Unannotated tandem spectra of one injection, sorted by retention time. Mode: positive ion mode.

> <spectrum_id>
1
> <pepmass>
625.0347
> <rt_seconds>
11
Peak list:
393.9706 = 23
455.9881 = 20
475.9933 = 23
477.9899 = 43
540.0060 = 116
558.0167 = 37
622.0286 = 1000
623.0314 = 174

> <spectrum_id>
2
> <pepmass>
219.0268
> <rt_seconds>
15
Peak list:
84.0809 = 103
104.1078 = 1000
130.0865 = 49
200.1310 = 123

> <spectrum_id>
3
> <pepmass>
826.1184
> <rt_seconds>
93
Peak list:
188.0705 = 376
189.0741 = 44
203.0510 = 99
204.0573 = 33
205.0950 = 158
206.0818 = 28
540.0085 = 30
606.5406 = 23
622.0291 = 1000
623.0310 = 149
624.0298 = 35
644.0223 = 86

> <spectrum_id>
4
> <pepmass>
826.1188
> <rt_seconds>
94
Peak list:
146.0601 = 40
188.0712 = 379
189.0735 = 23
203.0545 = 123
204.0629 = 23
205.0967 = 103
478.0101 = 23
622.0255 = 1000
623.0347 = 159
624.0332 = 24
644.0125 = 99

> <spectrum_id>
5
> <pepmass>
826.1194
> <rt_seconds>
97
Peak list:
135.0039 = 54
188.0707 = 189
202.0683 = 40
203.0522 = 202
205.0963 = 143
622.0281 = 1000
623.0303 = 211
644.0117 = 122

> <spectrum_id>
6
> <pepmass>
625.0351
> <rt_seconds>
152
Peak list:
393.9710 = 25
455.9876 = 20
475.9937 = 25
477.9892 = 41
540.0063 = 114
558.0158 = 37
622.0286 = 1000
623.0314 = 183

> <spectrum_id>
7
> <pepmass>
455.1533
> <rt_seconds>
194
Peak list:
107.0484 = 124
121.0649 = 97
127.0384 = 69
136.0754 = 267
138.0523 = 50
148.0910 = 47
178.0852 = 98
187.0770 = 221
199.1069 = 49
210.1136 = 193
212.1227 = 49
214.0889 = 106
236.1263 = 52
258.1370 = 68
262.1090 = 120
278.1413 = 62
280.1187 = 234
295.1623 = 92
297.1453 = 95
305.1457 = 67
323.1063 = 72
327.1623 = 69
373.1769 = 1000
374.1838 = 113
403.1867 = 99
421.1993 = 392
452.2677 = 142
455.1522 = 991

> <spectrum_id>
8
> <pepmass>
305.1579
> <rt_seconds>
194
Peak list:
110.0721 = 38
169.0740 = 23
181.0728 = 20
182.0831 = 37
195.0923 = 1000
196.0957 = 173
207.0919 = 155
208.0941 = 25
221.1115 = 23
224.0938 = 65
225.1015 = 65
255.1168 = 22
285.1235 = 312
286.1264 = 87
303.1344 = 57
305.1564 = 282

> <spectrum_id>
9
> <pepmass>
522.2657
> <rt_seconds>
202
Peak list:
132.1009 = 111
150.0906 = 93
180.0694 = 108
183.1124 = 120
192.0649 = 169
198.1105 = 194
201.1249 = 168
210.0757 = 193
220.0606 = 90
228.0855 = 143
229.1192 = 106
241.1557 = 117
246.0985 = 404
261.1248 = 92
264.1034 = 80
279.1348 = 1000
280.1399 = 77
307.1263 = 200
309.1452 = 147
327.1557 = 447
328.1582 = 84
337.1413 = 89
345.1679 = 99
355.1549 = 84
438.2222 = 379
450.2215 = 131
468.2329 = 152
486.2498 = 100

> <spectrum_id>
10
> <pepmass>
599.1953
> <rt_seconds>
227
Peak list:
102.0899 = 34
129.1017 = 26
147.0534 = 30
228.1327 = 35
303.0840 = 45
437.1434 = 28
455.1654 = 56
456.1435 = 26
497.1723 = 31
537.1929 = 224
538.2037 = 44
539.1832 = 43
581.1900 = 26
599.1970 = 1000

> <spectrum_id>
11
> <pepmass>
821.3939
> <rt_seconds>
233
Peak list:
203.0533 = 45
216.1269 = 50
217.1348 = 70
245.1136 = 1000
246.1178 = 117
249.1234 = 130
251.1455 = 60
261.1215 = 63
279.1344 = 235
280.1332 = 44
297.1436 = 73
315.1526 = 60
346.1793 = 59
358.1757 = 85
392.1812 = 61
489.2336 = 354
490.2382 = 118
493.2420 = 101
494.2521 = 43
505.2444 = 83
523.2565 = 78
559.2705 = 45
659.3344 = 52
737.3484 = 175
738.3533 = 49
767.3684 = 96
768.3622 = 65
803.3866 = 82

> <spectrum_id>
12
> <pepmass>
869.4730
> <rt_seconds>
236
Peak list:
198.1248 = 83
226.1191 = 573
246.1448 = 88
355.1622 = 1000
356.1657 = 170
372.1893 = 87
426.2375 = 160
454.2305 = 763
455.2332 = 191
474.2553 = 82
497.2730 = 78
525.2682 = 296
526.2676 = 83
539.3203 = 82
567.3142 = 283
568.3162 = 87
596.3406 = 173
597.3454 = 77
624.3354 = 576
625.3388 = 226
682.3396 = 111
699.3666 = 940
700.3688 = 348
701.3740 = 87
709.4227 = 115
737.4188 = 369
738.4217 = 159
869.4722 = 771

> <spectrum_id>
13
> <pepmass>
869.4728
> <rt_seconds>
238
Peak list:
115.0864 = 97
198.1247 = 84
226.1187 = 566
227.1228 = 93
246.1449 = 76
248.0905 = 95
355.1617 = 1000
356.1639 = 174
372.1892 = 171
426.2342 = 150
454.2305 = 792
455.2332 = 199
497.2715 = 89
525.2650 = 256
539.3204 = 82
567.3105 = 269
568.3145 = 92
596.3392 = 237
624.3357 = 594
625.3373 = 231
682.3362 = 140
699.3663 = 916
700.3712 = 388
701.3759 = 95
709.4247 = 116
737.4174 = 398
738.4197 = 146
869.4704 = 792

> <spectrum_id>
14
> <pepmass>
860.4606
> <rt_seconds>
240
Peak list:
226.1238 = 92
230.1402 = 154
287.0535 = 100
291.1725 = 93
319.1665 = 108
355.1747 = 80
417.2146 = 83
546.2634 = 94
558.2595 = 83
567.3120 = 89
576.2645 = 257
585.3241 = 197
594.2795 = 97
645.3273 = 86
675.3350 = 190
693.3432 = 172
698.4106 = 97
776.4167 = 352
777.4209 = 264
788.4132 = 84
806.4290 = 1000
807.4323 = 427
808.4412 = 124
824.4362 = 431
825.4398 = 233
842.4442 = 186
843.4522 = 144
860.4635 = 531

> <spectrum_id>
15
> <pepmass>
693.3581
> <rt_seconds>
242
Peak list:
86.0960 = 110
101.0704 = 339
126.0551 = 108
132.1002 = 123
183.1496 = 224
198.1247 = 215
211.1445 = 343
216.1250 = 114
226.1198 = 903
227.1196 = 116
231.1698 = 112
240.0976 = 151
244.1327 = 127
258.1091 = 229
321.1929 = 130
339.2033 = 343
340.1488 = 134
355.1619 = 984
357.1814 = 231
360.1972 = 132
426.2369 = 167
440.2534 = 165
454.2287 = 752
468.2446 = 1000
469.2458 = 186
539.3166 = 248
567.3128 = 974
585.3246 = 732

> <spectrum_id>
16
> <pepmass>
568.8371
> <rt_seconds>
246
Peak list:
70.0668 = 106
72.0822 = 63
84.0466 = 49
110.0725 = 58
133.0615 = 143
147.0755 = 67
169.1364 = 49
198.1224 = 133
213.0896 = 178
215.1379 = 60
216.1413 = 59
226.1216 = 355
230.1151 = 1000
231.1159 = 141
243.1313 = 125
295.1407 = 102
313.2615 = 53
325.1939 = 50
329.1781 = 57
337.1513 = 49
339.2033 = 202
340.2067 = 51
354.1628 = 46
371.1922 = 59
435.2235 = 49
468.2449 = 348
567.1952 = 58
567.3135 = 49

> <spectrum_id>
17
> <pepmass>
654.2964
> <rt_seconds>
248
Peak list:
89.0607 = 92
129.1006 = 125
133.0860 = 124
155.0795 = 86
177.0556 = 102
177.1137 = 153
198.1229 = 107
226.1515 = 73
284.1354 = 75
307.1290 = 73
361.1776 = 78
371.2194 = 85
410.1174 = 118
428.1245 = 105
504.2591 = 87
541.2188 = 226
635.3736 = 83
636.2779 = 156
637.2892 = 78
651.2910 = 83
654.2977 = 1000

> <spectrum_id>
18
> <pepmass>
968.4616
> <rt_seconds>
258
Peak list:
217.1339 = 74
245.1139 = 1000
246.1171 = 126
297.1629 = 52
316.1657 = 46
327.1712 = 117
355.1670 = 112
392.1815 = 93
396.1934 = 128
426.2029 = 264
427.2055 = 69
444.2150 = 68
489.2349 = 697
490.2368 = 222
560.2704 = 230
561.2709 = 73
640.3121 = 59
670.3255 = 124
884.4173 = 66
885.4261 = 52
896.4235 = 46
914.4294 = 185
915.4348 = 108
950.4535 = 100
951.4494 = 64
965.4901 = 75
966.4897 = 56
968.4604 = 43

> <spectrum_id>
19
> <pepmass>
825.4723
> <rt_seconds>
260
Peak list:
115.0869 = 104
198.1245 = 122
213.1606 = 175
226.1190 = 662
227.1196 = 89
241.1547 = 130
327.1661 = 67
338.1410 = 47
355.1617 = 1000
356.1667 = 195
357.1767 = 83
426.2347 = 83
437.2016 = 67
454.2287 = 616
455.2335 = 156
456.2337 = 47
466.2645 = 60
567.3132 = 73
568.2969 = 70
569.3011 = 41
585.3246 = 955
586.3256 = 297
587.3269 = 65
595.3093 = 197
596.3143 = 58
694.3730 = 144
695.3760 = 74
825.4699 = 328

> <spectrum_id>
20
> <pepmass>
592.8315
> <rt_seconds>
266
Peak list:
150.0912 = 142
164.1065 = 102
180.1020 = 91
198.1125 = 342
212.1285 = 708
216.1234 = 677
217.1275 = 124
230.1387 = 245
233.1303 = 294
234.1357 = 316
245.1139 = 84
261.1238 = 341
263.1761 = 528
264.1787 = 131
265.1912 = 101
291.1699 = 111
293.1878 = 169
311.1971 = 1000
312.1993 = 191
329.2074 = 143
339.1916 = 155
360.1940 = 96
405.7293 = 176
406.2289 = 99
499.2638 = 88
516.2914 = 128
550.8098 = 98
565.8205 = 87

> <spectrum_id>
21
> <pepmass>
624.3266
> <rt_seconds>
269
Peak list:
393.9720 = 26
475.9941 = 22
477.9902 = 40
540.0067 = 114
558.0166 = 35
622.0291 = 1000

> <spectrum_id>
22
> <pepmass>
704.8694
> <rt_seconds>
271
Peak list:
180.0666 = 121
198.1118 = 118
201.1254 = 163
210.0772 = 144
244.0941 = 170
246.0974 = 245
261.1245 = 122
279.1344 = 1000
280.1383 = 158
291.1341 = 252
307.1286 = 439
309.1457 = 756
310.1481 = 149
319.1285 = 450
322.1876 = 300
327.1559 = 443
337.1407 = 405
355.1488 = 226
435.2702 = 255
662.4020 = 249
662.8455 = 449
663.3478 = 284
663.3915 = 124
663.8537 = 187
669.3513 = 177
677.8527 = 395
678.3541 = 379
678.8601 = 135

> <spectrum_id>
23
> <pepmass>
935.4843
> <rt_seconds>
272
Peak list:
228.0904 = 21
570.8480 = 22
721.3628 = 29
788.4113 = 33
917.4606 = 51
935.4833 = 1000

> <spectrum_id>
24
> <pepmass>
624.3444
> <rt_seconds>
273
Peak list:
86.0970 = 32
183.1130 = 58
201.1239 = 168
211.1081 = 24
228.1345 = 25
229.1189 = 52
244.0937 = 29
322.1881 = 27
393.9708 = 30
415.9731 = 20
435.2714 = 22
455.9875 = 26
475.9935 = 29
477.9897 = 46
540.0052 = 122
558.0157 = 40
622.0283 = 1000

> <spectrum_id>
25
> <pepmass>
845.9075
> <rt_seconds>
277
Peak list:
198.1126 = 203
217.1340 = 585
227.1050 = 277
244.1292 = 569
245.1268 = 315
264.1255 = 377
282.1345 = 232
297.1593 = 495
298.1659 = 197
325.1547 = 530
327.1722 = 1000
328.1698 = 284
345.1826 = 619
355.1662 = 479
363.1931 = 210
373.1770 = 418
391.1892 = 228
396.1927 = 509
397.1962 = 210
426.2022 = 768
427.2069 = 261
444.2158 = 720
606.2955 = 252
803.8877 = 328
804.3846 = 276
818.8942 = 452
819.3888 = 596
819.8939 = 288

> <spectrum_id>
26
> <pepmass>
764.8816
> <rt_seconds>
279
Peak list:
120.0810 = 814
129.1020 = 568
169.0964 = 495
186.1243 = 470
217.1336 = 906
219.1491 = 1000
227.1027 = 628
228.1024 = 269
244.1295 = 308
245.1289 = 605
247.1444 = 969
264.1231 = 429
297.1601 = 554
318.1801 = 401
326.1724 = 637
327.1705 = 508
333.1808 = 346
345.1819 = 977
355.1644 = 238
373.1786 = 257
396.1924 = 297
426.2021 = 258
444.2174 = 234
480.2437 = 314
722.8590 = 242
723.3604 = 268
737.8625 = 348
738.3686 = 290

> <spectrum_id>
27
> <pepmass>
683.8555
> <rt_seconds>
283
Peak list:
70.0640 = 146
120.0808 = 895
121.0849 = 97
129.1015 = 282
141.1015 = 149
169.0985 = 266
186.1241 = 124
217.1337 = 545
219.1488 = 1000
227.1050 = 268
245.1301 = 254
247.1434 = 945
248.1445 = 134
316.1677 = 99
318.1806 = 199
326.1727 = 453
333.1808 = 151
374.1723 = 120
403.2098 = 135
445.2430 = 92
471.2233 = 115
473.2358 = 190
480.2439 = 176
525.2720 = 152
560.7858 = 177
561.2861 = 155
579.3134 = 83
622.0333 = 100

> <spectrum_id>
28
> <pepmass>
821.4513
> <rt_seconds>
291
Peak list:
70.0661 = 70
115.0877 = 167
143.1173 = 148
198.1230 = 139
226.1193 = 678
227.1182 = 86
322.1870 = 136
355.1619 = 505
356.1648 = 75
357.1790 = 91
435.2704 = 74
454.2299 = 189
455.2374 = 59
525.2699 = 73
567.3123 = 68
596.3372 = 69
624.3359 = 93
653.8564 = 65
654.3606 = 69
662.3993 = 58
727.8906 = 124
728.3875 = 106
736.3982 = 1000
736.9003 = 694
737.4019 = 448
737.9016 = 96
791.4367 = 64
821.4501 = 124

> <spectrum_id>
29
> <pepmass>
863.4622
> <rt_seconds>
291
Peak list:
70.0645 = 25
130.0473 = 32
147.0760 = 124
201.1257 = 69
217.1310 = 31
227.1031 = 35
244.1293 = 1000
245.1335 = 103
255.1708 = 29
281.1287 = 48
299.1317 = 56
300.1907 = 90
301.1975 = 25
337.2242 = 55
365.2195 = 59
394.2055 = 23
399.2015 = 25
408.1880 = 25
412.2200 = 50
463.2570 = 26
609.3337 = 25
655.3511 = 46
656.3395 = 24
707.3873 = 22
776.4235 = 33

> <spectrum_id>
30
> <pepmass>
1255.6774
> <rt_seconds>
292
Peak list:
342.1817 = 51
359.2057 = 32
455.2646 = 117
472.2927 = 62
475.2192 = 145
476.2282 = 36
555.3269 = 61
583.3251 = 326
584.3274 = 208
585.3340 = 53
603.2823 = 113
604.2935 = 43
653.4025 = 95
654.4071 = 49
682.3934 = 61
781.4617 = 754
782.4625 = 314
783.4682 = 78
809.4220 = 42
810.4280 = 44
908.4881 = 90
1057.5405 = 887
1058.5411 = 604
1059.5413 = 227
1060.5516 = 46
1106.6274 = 109
1107.6168 = 45
1255.6724 = 1000

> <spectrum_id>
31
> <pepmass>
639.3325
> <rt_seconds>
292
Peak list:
70.0661 = 168
72.0803 = 79
120.0827 = 72
126.0537 = 59
167.1146 = 59
171.1482 = 319
172.1531 = 78
199.1446 = 141
217.1316 = 68
245.1318 = 50
301.0749 = 57
358.2041 = 46
452.2483 = 62
491.7422 = 154
492.2407 = 169
492.7283 = 64
497.2062 = 82
540.2635 = 1000
540.7645 = 557
541.2649 = 123
541.7665 = 60

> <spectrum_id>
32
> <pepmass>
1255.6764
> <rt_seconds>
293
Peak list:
135.0054 = 97
199.1428 = 56
296.1985 = 66
342.1818 = 126
409.2164 = 53
455.2681 = 149
456.2631 = 78
475.2260 = 167
476.2342 = 66
583.3243 = 336
584.3243 = 246
603.2856 = 146
653.4041 = 109
682.3940 = 107
753.4640 = 66
781.4587 = 784
782.4650 = 318
783.4576 = 106
783.5042 = 64
809.4146 = 73
908.4777 = 77
1040.5103 = 54
1057.5416 = 1000
1058.5427 = 505
1059.5370 = 146
1060.5458 = 110
1106.6304 = 98
1255.6772 = 886

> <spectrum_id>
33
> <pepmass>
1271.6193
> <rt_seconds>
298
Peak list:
227.1027 = 126
245.1306 = 96
326.1719 = 166
355.1630 = 79
396.1907 = 157
426.2068 = 180
471.2267 = 174
542.2952 = 112
548.2713 = 660
549.2766 = 114
570.2914 = 306
642.3300 = 79
670.3268 = 262
671.3267 = 131
717.3584 = 152
792.3905 = 1000
793.3941 = 361
794.3912 = 114
863.4362 = 300
864.4346 = 86
995.4774 = 104
1187.5771 = 82
1217.5906 = 257
1218.5957 = 137
1253.6217 = 253
1254.6288 = 211
1255.6110 = 103
1271.6249 = 169

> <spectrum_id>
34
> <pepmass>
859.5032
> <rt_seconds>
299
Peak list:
86.0956 = 214
169.1342 = 746
183.1485 = 286
197.1292 = 688
211.1451 = 534
212.1038 = 347
213.0867 = 232
230.1136 = 824
231.1713 = 479
240.0963 = 448
241.0842 = 295
258.1080 = 787
310.2120 = 298
338.1340 = 231
355.1617 = 271
409.2091 = 379
436.2198 = 284
437.2038 = 353
441.3079 = 515
550.2884 = 272
567.3098 = 334
615.8765 = 439
616.3766 = 243
730.9476 = 386
731.4531 = 542
850.4963 = 539
851.0002 = 455
859.4992 = 1000

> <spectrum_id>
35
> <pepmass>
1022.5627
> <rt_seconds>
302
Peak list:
211.1427 = 266
231.1707 = 358
276.0995 = 211
342.1445 = 223
370.1394 = 344
372.1589 = 229
382.1391 = 342
400.1511 = 428
418.1612 = 205
441.3074 = 612
499.1828 = 543
500.1836 = 198
511.1819 = 361
529.1932 = 970
530.1961 = 283
547.2050 = 250
730.9521 = 199
731.4498 = 200
980.0394 = 366
980.5419 = 365
981.0416 = 206
995.0427 = 1000
995.5466 = 966
996.0429 = 560
996.5430 = 260
1013.0569 = 266
1013.5537 = 219
1022.5613 = 241

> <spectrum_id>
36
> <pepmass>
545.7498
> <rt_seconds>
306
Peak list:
120.0812 = 408
121.0830 = 53
166.0855 = 77
219.1500 = 79
287.1330 = 75
326.1464 = 81
335.1573 = 180
335.6601 = 76
348.6618 = 52
349.1548 = 164
358.1596 = 382
358.6636 = 148
390.6732 = 97
391.1746 = 54
399.6782 = 1000
400.1806 = 543
400.6819 = 134
413.6767 = 429
414.1774 = 225
414.6812 = 72
422.6810 = 292
423.1825 = 136
423.6879 = 51
449.2136 = 62
463.2097 = 67
472.2154 = 286
472.7163 = 149
545.7479 = 386

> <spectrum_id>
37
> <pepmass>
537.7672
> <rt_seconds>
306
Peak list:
72.0813 = 31
103.0554 = 24
120.0809 = 1000
121.0845 = 90
133.0602 = 24
166.0854 = 48
169.0965 = 27
199.1110 = 26
217.1324 = 46
219.1498 = 455
220.1527 = 79
227.1043 = 67
233.1669 = 33
245.1295 = 28
247.1439 = 127
248.1467 = 28
267.0977 = 37
287.1375 = 24
326.1456 = 33
399.6789 = 62
400.1788 = 25
422.6801 = 26
465.2143 = 45
472.2166 = 24
493.2068 = 27
511.2164 = 102
513.2339 = 70
536.2480 = 76

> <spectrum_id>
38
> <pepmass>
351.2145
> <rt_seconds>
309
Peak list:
143.0732 = 64
183.1485 = 55
287.1166 = 59
351.2148 = 1000

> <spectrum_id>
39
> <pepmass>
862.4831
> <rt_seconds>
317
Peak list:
70.0656 = 27
120.0817 = 21
169.1347 = 22
183.1509 = 25
192.0789 = 21
231.1707 = 38
338.1365 = 42
409.2147 = 26
437.1986 = 30
473.2712 = 39
638.3444 = 20
644.0002 = 22
741.9371 = 26
742.4534 = 39
747.4030 = 20
755.3019 = 22
789.4438 = 25
812.4496 = 50
812.9490 = 86
813.4540 = 65
862.4825 = 1000

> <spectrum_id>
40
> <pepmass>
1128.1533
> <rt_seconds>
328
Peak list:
120.0801 = 104
211.1425 = 201
230.1119 = 91
233.1653 = 254
249.1601 = 133
258.1087 = 268
261.1603 = 1000
262.1593 = 91
277.1540 = 89
292.1302 = 285
324.2281 = 94
374.2437 = 420
390.2094 = 113
405.2128 = 212
421.1665 = 133
441.3057 = 296
442.3090 = 103
509.3112 = 127
534.2557 = 107
537.3027 = 122
665.3638 = 99
681.3215 = 104
794.4066 = 397
795.4107 = 195
990.5287 = 96
1094.6760 = 110
1103.6045 = 108
1128.1555 = 528

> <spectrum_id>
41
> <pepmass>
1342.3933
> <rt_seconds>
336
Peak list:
199.1097 = 110
226.1188 = 146
227.1031 = 477
249.1263 = 113
300.1936 = 145
308.2005 = 143
326.1708 = 476
409.2440 = 124
455.2610 = 160
472.2876 = 108
475.2229 = 1000
476.2261 = 364
477.2207 = 113
555.3267 = 113
583.3257 = 621
584.3303 = 278
603.2731 = 98
609.3430 = 96
638.3490 = 314
682.3851 = 97
707.3695 = 122
834.4645 = 97
1032.6014 = 209
1033.6338 = 118
1057.5409 = 510
1058.5399 = 298
1059.5422 = 188
1072.5934 = 121

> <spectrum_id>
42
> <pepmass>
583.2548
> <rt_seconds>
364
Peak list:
86.0981 = 49
129.1013 = 74
280.1462 = 153
304.1179 = 202
305.1190 = 72
319.1297 = 149
356.1761 = 52
374.1517 = 86
402.1802 = 180
481.2275 = 54
507.2177 = 49
511.2737 = 55
525.2195 = 63
565.2373 = 49
568.2268 = 160
569.2455 = 60
583.2559 = 1000

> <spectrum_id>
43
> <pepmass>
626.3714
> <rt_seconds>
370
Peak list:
414.9761 = 21
456.9943 = 26
476.9983 = 20
477.9904 = 32
478.9897 = 38
540.0063 = 33
541.0107 = 106
542.0115 = 36
622.0337 = 39
623.0321 = 1000
624.0355 = 347

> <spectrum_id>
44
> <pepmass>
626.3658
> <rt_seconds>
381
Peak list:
477.9894 = 20
478.9924 = 22
540.0010 = 29
541.0101 = 115
542.0096 = 42
559.0199 = 28
622.0280 = 41
623.0316 = 1000
624.0339 = 262

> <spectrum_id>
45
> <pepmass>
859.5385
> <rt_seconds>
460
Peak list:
603.5305 = 144
604.5352 = 53
859.5395 = 1000

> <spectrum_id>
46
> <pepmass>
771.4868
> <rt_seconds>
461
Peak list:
184.0752 = 52
771.4875 = 1000

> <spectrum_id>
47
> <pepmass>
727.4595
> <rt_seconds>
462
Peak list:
184.0713 = 28
727.4609 = 1000

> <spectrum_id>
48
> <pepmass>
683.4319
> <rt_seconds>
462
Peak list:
135.0009 = 44
683.4339 = 1000

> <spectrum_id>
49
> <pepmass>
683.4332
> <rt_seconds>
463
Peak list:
683.3555 = 32
683.4333 = 1000

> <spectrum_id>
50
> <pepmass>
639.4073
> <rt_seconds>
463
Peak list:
184.0732 = 25
639.4073 = 1000

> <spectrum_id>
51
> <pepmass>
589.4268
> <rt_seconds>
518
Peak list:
587.5487 = 206
589.4276 = 1000

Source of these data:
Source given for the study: food metagenome
Acquired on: maXis
Preparation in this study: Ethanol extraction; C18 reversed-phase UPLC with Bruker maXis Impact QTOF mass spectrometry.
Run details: material: food; method: C18 RP-UPLC, Bruker maXis Impact QTOF; extract: ethanol
Data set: ONR - Human Diet - QTOF
Tags: food
